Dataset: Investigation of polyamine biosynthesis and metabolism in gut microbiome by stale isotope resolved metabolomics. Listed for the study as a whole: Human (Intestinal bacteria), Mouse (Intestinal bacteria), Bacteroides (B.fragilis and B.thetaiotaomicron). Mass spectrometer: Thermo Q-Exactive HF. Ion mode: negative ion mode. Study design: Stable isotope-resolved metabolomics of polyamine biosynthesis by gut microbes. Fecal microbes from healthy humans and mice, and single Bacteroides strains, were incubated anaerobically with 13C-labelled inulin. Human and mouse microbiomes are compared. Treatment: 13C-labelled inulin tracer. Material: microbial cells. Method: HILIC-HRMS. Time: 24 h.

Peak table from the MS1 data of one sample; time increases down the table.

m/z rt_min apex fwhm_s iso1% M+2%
247.0369 4.03 5.2e5 2 - -
834.6399 4.03 5.1e5 4 - -
316.1635 4.03 5.0e5 5 - -
199.0586 4.03 5.0e5 2 - -
304.1277 4.03 4.9e5 4 - -
310.0090 4.03 4.8e5 3 - -
212.0000 4.03 4.6e5 2 - -
122.0223 4.04 6.7e6 3 8 -
157.9892 4.04 3.7e6 3 - -
181.9384 4.04 2.6e6 3 - -
259.0734 4.04 1.5e6 3 - -
209.0430 4.04 1.0e6 3 - -
103.0013 4.04 1.0e6 2 - -
147.9871 4.04 9.9e5 2 - -
191.9769 4.04 8.9e5 2 - -
255.9212 4.04 8.8e5 2 - -
113.9995 4.04 8.1e5 3 - -
252.9757 4.04 7.9e5 3 - -
166.9360 4.04 7.6e5 3 - -
105.0080 4.04 7.1e5 2 - -
137.9487 4.04 6.9e5 2 - -
116.0151 4.04 6.6e5 5 - -
157.0482 4.04 5.8e5 2 - -
174.0204 4.04 5.3e5 3 - -
169.9890 4.04 4.9e5 3 - -
222.0747 4.04 4.6e5 5 - -
160.0049 4.05 6.3e6 5 6 5
188.9330 4.05 5.2e6 4 - -
126.9505 4.05 5.1e6 2 5 8
89.0221 4.05 4.0e6 7 - -
133.0482 4.05 3.7e6 5 8 65
90.0165 4.05 3.2e6 2 - -
175.9820 4.05 2.6e6 3 - -
117.0533 4.05 2.0e6 2 - -
149.0253 4.05 1.5e6 2 - -
197.9875 4.05 1.3e6 4 - -
115.0377 4.05 1.3e6 3 - -
75.0065 4.05 1.3e6 2 - -
147.0638 4.05 1.1e6 3 - -
105.9767 4.05 1.0e6 3 - -
190.9287 4.05 7.5e5 3 - -
149.9664 4.05 7.0e5 3 - -
76.0099 4.05 7.0e5 2 - -
220.9052 4.05 6.9e5 3 - -
101.0221 4.05 6.8e5 3 - -
129.0169 4.05 5.5e5 5 - -
113.0220 4.05 5.4e5 2 - -
136.9889 4.05 5.1e5 2 - -
156.0641 4.05 5.0e5 4 - -
121.0271 4.05 7.3e6 4 8 7
101.0585 4.05 5.2e6 3 - -
227.1012 4.05 4.7e6 3 - -
225.0856 4.05 4.3e6 4 10 -
241.0280 4.05 3.9e6 2 11 -
144.0100 4.05 3.6e6 3 - -
300.0108 4.05 3.3e6 3 - -
74.0048 4.05 2.5e6 3 - -
255.0437 4.05 2.5e6 1 - -
146.0256 4.05 2.2e6 3 - -
100.0203 4.05 2.0e6 3 - -
221.0906 4.05 2.0e6 4 15 -
131.0326 4.05 2.0e6 3 - -
99.0064 4.05 1.9e6 3 - -
85.0272 4.05 1.7e6 3 - -
129.0533 4.05 1.4e6 3 - -
243.0347 4.05 1.4e6 2 - -
91.0530 4.05 1.4e6 2 - -
98.0224 4.05 1.2e6 3 - -
328.1485 4.05 9.4e5 4 - -
137.0332 4.05 9.4e5 4 - -
213.0856 4.05 9.0e5 4 - -
332.0699 4.05 8.6e5 2 - -
91.0562 4.05 8.4e5 3 - -
269.0593 4.05 8.1e5 1 - -
103.0377 4.05 7.5e5 5 - -
234.1426 4.05 7.0e5 3 - -
227.0122 4.05 6.3e5 4 - -
86.0225 4.05 6.1e5 4 - -
275.1013 4.05 6.1e5 3 - -
276.0995 4.05 5.4e5 4 - -
133.0070 4.05 4.7e5 3 - -
284.0863 4.05 4.6e5 4 - -
288.1540 4.06 3.2e6 4 16 -
149.0583 4.06 2.5e6 4 - -
343.1956 4.06 1.8e6 3 - -
277.1167 4.06 1.4e6 4 18 -
272.1592 4.06 1.4e6 4 - -
121.0383 4.06 1.3e6 3 - -
357.2112 4.06 1.1e6 3 19 -
259.1064 4.06 1.0e6 3 - -
350.1692 4.06 9.7e5 3 - -
332.1798 4.06 9.5e5 3 - -
314.1694 4.06 8.1e5 2 - -
133.0095 4.06 7.7e5 4 - -
528.2783 4.06 7.0e5 3 - -
240.1329 4.06 6.3e5 3 - -
400.2166 4.06 6.2e5 3 - -
371.2266 4.06 6.2e5 4 - -
183.0749 4.06 4.7e5 3 - -
284.1591 4.06 1.3e6 3 - -
506.2325 4.06 8.6e5 3 - -
442.2272 4.06 8.5e5 2 - -
199.1063 4.06 5.0e5 2 - -
176.0449 4.07 9.8e6 3 13 5
244.1278 4.07 9.6e6 4 11 5
233.1019 4.07 7.0e6 3 12 -
258.1435 4.07 6.5e6 4 13 8
165.0532 4.07 5.9e6 4 11 -
125.0332 4.07 5.8e6 3 13 -
249.0480 4.07 3.7e6 3 40 -
192.0641 4.07 3.6e6 3 14 -
251.1013 4.07 3.5e6 4 13 -
134.0448 4.07 3.4e6 3 7 -
345.1749 4.07 3.3e6 3 16 -
147.0427 4.07 2.9e6 2 - -
241.1169 4.07 2.9e6 4 - -
386.6589 4.07 2.8e6 3 37 -
173.0906 4.07 2.8e6 4 11 -
241.0805 4.07 2.7e6 4 11 -
329.1802 4.07 2.4e6 4 17 -
318.1643 4.07 2.4e6 4 13 -
180.0641 4.07 2.3e6 4 - -
236.0976 4.07 2.2e6 2 - -
203.1012 4.07 2.2e6 5 11 -
226.1172 4.07 2.2e6 3 13 -
267.1439 4.07 2.1e6 4 11 -
244.1117 4.07 1.9e6 2 19 -
315.1648 4.07 1.9e6 3 - -
274.1384 4.07 1.8e6 3 - -
218.1009 4.07 1.7e6 4 - -
249.1333 4.07 1.7e6 3 - -
374.1689 4.07 1.7e6 2 40 -
190.0606 4.07 1.6e6 2 - -
211.0699 4.07 1.6e6 4 - -
220.1270 4.07 1.5e6 4 - -
304.1487 4.07 1.5e6 3 13 -
204.0641 4.07 1.5e6 4 - -
274.1174 4.07 1.4e6 4 15 -
409.2059 4.07 1.4e6 3 39 -
416.8167 4.07 1.4e6 3 - -
364.1959 4.07 1.4e6 3 - -
377.6899 4.07 1.3e6 2 28 -
253.1281 4.07 1.3e6 4 - -
210.0859 4.07 1.3e6 3 - -
219.0746 4.07 1.2e6 4 - -
489.2314 4.07 1.2e6 3 27 -
395.2012 4.07 1.2e6 3 - -
235.0737 4.07 1.0e6 4 - -
138.0536 4.07 1.0e6 4 - -
534.7663 4.07 9.6e5 3 47 -
169.0956 4.07 9.4e5 3 - -
376.1830 4.07 9.3e5 4 - -
340.6823 4.07 9.2e5 2 - -
473.2036 4.07 9.1e5 3 - -
241.0708 4.07 8.9e5 2 - -
158.0798 4.07 8.9e5 4 - -
261.1216 4.07 8.6e5 4 - -
343.1268 4.07 8.6e5 4 - -
270.1435 4.07 8.3e5 3 - -
375.1750 4.07 8.2e5 3 66 -
560.8023 4.07 7.9e5 2 82 -
341.1797 4.07 7.5e5 4 - -
278.1122 4.07 7.4e5 3 - -
499.2489 4.07 7.4e5 4 - -
359.1903 4.07 7.2e5 2 - -
407.1898 4.07 6.9e5 3 - -
435.1847 4.07 6.9e5 4 - -
451.7137 4.07 6.7e5 2 61 -
372.2106 4.07 6.6e5 3 - -
172.0958 4.07 6.5e5 3 - -
371.2631 4.07 6.3e5 3 - -
553.2257 4.07 6.3e5 3 - -
291.0962 4.07 6.2e5 4 - -
372.1696 4.07 6.2e5 2 - -
456.5391 4.07 5.8e5 3 - -
672.3302 4.07 5.6e5 3 - -
250.0922 4.07 5.6e5 4 - -
259.1275 4.07 5.6e5 4 - -
358.1953 4.07 5.4e5 3 - -
354.1751 4.07 5.2e5 3 - -
455.7321 4.07 5.1e5 1 - -
281.1118 4.07 5.1e5 20 - -
153.0645 4.07 5.0e5 3 - -
331.1595 4.07 5.0e5 3 - -
332.6670 4.07 5.0e5 2 - -
116.0693 4.07 4.9e5 9 - -
322.1381 4.07 4.9e5 4 - -
501.2422 4.07 4.8e5 3 - -
364.1483 4.07 4.8e5 4 - -
212.1015 4.07 4.6e5 3 - -
76.0373 4.07 2.7e6 5 - -
144.0278 4.07 2.0e6 7 - -
148.0413 4.07 5.8e5 5 - -
685.3114 4.07 4.9e5 3 66 -
110.9734 4.08 4.6e6 3 - -
117.0169 4.08 5.5e5 3 - -
174.0382 4.09 3.5e6 3 - -
128.0329 4.09 3.2e6 5 - -
179.0550 4.09 3.1e6 3 - -
175.0416 4.09 8.2e5 3 - -
